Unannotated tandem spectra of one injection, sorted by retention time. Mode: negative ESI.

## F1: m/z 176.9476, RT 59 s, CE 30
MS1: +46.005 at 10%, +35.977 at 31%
Small:
94.9788; 158.9366; 176.9474
Large:
156.9413

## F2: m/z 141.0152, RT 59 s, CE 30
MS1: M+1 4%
Large:
71.2337; 106.1493

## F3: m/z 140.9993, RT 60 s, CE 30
Large:
78.5173; 95.4327; 109.8805; 119.7810

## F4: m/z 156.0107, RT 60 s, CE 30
Small:
78.9718; 79.9792
Large:
92.0488; 156.0107

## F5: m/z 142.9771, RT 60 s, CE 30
Small:
80.0180; 81.8227; 84.4195; 89.5884
Large:
102.8453; 128.8099; 140.3476; 142.9770

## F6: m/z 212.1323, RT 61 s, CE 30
Small:
134.0262; 136.0419; 156.0107
Large:
92.0488; 140.9997; 146.0958; 148.1115

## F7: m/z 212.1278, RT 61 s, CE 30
Small:
134.0264; 136.0418; 156.0108
Large:
92.0488; 140.9998; 146.0956; 148.1114

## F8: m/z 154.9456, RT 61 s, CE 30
Small:
72.9910
Large:
154.9456

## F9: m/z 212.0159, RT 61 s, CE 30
Small:
136.0421; 156.0105; 212.0143
Large:
92.0489; 140.9997; 146.0958; 148.1114

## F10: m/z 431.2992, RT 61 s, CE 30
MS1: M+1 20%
Small:
80.0803; 132.9947; 185.0422; 412.8272
Large:
197.7751; 297.2411

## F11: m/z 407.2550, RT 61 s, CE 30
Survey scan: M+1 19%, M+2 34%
Large:
75.0045; 79.0397; 152.9944; 262.2859

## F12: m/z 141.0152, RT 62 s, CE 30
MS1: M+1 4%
Large:
85.6557; 98.6375

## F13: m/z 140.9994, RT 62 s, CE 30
Large:
103.9429; 107.3849

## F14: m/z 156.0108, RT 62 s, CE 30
Small:
78.9716; 79.9791
Large:
92.0489; 156.0108

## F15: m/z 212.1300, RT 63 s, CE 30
Small:
134.0261; 136.0420; 156.0107
Large:
92.0489; 140.9997; 146.0958; 148.1114

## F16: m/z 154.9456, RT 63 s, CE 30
Small:
83.9769
Large:
154.9456

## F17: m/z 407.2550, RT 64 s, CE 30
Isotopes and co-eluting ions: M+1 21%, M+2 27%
Large:
99.5162; 172.0276; 179.9201; 201.2785; 218.3111; 245.3672

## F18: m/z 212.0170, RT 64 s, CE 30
Small:
134.0266; 136.0419; 156.0107
Large:
92.0488; 140.9997; 146.0957; 148.1114

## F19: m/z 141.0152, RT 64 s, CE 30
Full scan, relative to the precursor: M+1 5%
Large:
71.1404; 81.6069; 126.5634; 141.0184

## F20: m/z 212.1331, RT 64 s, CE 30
Small:
134.0265; 136.0420; 156.0108
Large:
92.0488; 140.9998; 146.0958; 148.1114

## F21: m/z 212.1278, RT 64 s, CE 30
Small:
134.0263; 156.0108
Large:
92.0489; 136.0419; 140.9998; 146.0958; 148.1114

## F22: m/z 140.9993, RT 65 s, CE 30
Large:
72.0692; 75.8261; 91.6387; 139.1327

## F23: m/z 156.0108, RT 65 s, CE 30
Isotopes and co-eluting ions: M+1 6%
Small:
78.9716; 79.9795
Large:
92.0489; 156.0108

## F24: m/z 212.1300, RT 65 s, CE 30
Small:
136.0419; 156.0107
Large:
92.0488; 140.9996; 146.0958; 148.1114

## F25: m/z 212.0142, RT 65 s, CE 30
Small:
134.0267
Large:
92.0489; 136.0421; 140.9997; 146.0958; 148.1114; 156.0108

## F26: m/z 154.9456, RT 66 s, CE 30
Small:
72.9914; 76.9688
Large:
154.9456

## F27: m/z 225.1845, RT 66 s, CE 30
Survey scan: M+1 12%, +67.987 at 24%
Small:
203.1183
Large:
225.1845

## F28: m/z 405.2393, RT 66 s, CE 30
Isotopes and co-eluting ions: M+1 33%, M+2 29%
Large:
111.0860; 201.0365; 296.7219; 307.2686

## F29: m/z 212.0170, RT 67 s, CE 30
Small:
134.0264; 136.0419; 156.0107
Large:
92.0489; 140.9997; 146.0958; 148.1115

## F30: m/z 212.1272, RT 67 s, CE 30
Small:
134.0263; 136.0419; 156.0107
Large:
92.0489; 140.9997; 146.0957; 148.1114

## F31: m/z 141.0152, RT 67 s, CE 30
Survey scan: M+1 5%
Large:
73.7639; 87.1885; 93.5997; 101.0624; 118.7283; 141.0187

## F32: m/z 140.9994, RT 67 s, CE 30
Large:
114.7129

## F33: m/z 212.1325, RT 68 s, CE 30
Small:
134.0265; 136.0419; 156.0106
Large:
92.0489; 140.9997; 146.0958; 148.1115

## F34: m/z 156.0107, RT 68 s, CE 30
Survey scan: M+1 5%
Small:
78.9718; 79.9796
Large:
92.0488; 156.0108

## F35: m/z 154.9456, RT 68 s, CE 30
Small:
72.9913
Large:
154.9456

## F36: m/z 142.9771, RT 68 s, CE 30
Large:
79.9920; 134.1758; 142.9771

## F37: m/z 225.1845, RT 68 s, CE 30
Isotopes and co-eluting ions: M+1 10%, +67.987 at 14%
Small:
144.8328
Large:
225.1846

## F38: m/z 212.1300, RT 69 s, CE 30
Small:
134.0264; 136.0419; 156.0108
Large:
92.0489; 140.9996; 146.0958; 148.1113

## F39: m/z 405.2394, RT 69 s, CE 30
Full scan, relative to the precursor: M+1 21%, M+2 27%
Large:
110.0359; 138.9709; 165.9589; 281.6887; 363.4230

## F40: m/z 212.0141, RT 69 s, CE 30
Small:
134.0266; 136.0420; 156.0107; 197.2058; 212.0127
Large:
92.0488; 140.9999; 146.0957; 148.1114

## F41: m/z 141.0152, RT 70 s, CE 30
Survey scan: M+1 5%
Large:
78.1368; 86.3241; 98.8834; 133.6609

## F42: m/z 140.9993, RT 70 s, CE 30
Large:
131.2917

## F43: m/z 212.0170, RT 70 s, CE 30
Small:
134.0264; 136.0419; 156.0109; 212.0140
Large:
92.0489; 140.9997; 146.0957; 148.1114

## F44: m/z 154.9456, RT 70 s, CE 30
Large:
154.9456

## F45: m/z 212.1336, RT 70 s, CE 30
Small:
134.0265; 156.0104
Large:
92.0489; 136.0420; 140.9997; 146.0956; 148.1114

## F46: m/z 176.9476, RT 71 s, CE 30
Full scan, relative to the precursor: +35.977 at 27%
Small:
94.9790; 158.9366; 176.9473
Large:
156.9413

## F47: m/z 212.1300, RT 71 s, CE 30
Small:
134.0262; 136.0418; 156.0105
Large:
92.0489; 140.9996; 146.0958; 148.1114

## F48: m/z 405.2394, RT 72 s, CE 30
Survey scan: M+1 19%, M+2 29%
Large:
108.0334; 132.9806; 203.1233; 275.9884; 322.8897

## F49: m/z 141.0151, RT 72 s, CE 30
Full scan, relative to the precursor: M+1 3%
Large:
100.2226; 128.0504; 141.0181

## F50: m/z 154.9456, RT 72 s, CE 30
Small:
154.9153; 154.9838; 155.0346; 155.1066
Large:
154.9456

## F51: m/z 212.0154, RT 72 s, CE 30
Small:
134.0265; 136.0418; 156.0106
Large:
92.0488; 140.9998; 146.0957; 148.1113

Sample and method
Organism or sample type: Homo sapiens
Acquired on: Thermo Q Exactive Plus Orbitrap
Study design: Jejunal lumen fluid was sampled from one human subject at about 30 minute intervals over 8 hours. Metabolite profiles across time give insight into gastrointestinal function, with diet and acetaminophen intake recorded.
Run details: material: jejunum lumen supernatant; method: CSH, negative mode; time: time point 8; factor: Time point 8
Study: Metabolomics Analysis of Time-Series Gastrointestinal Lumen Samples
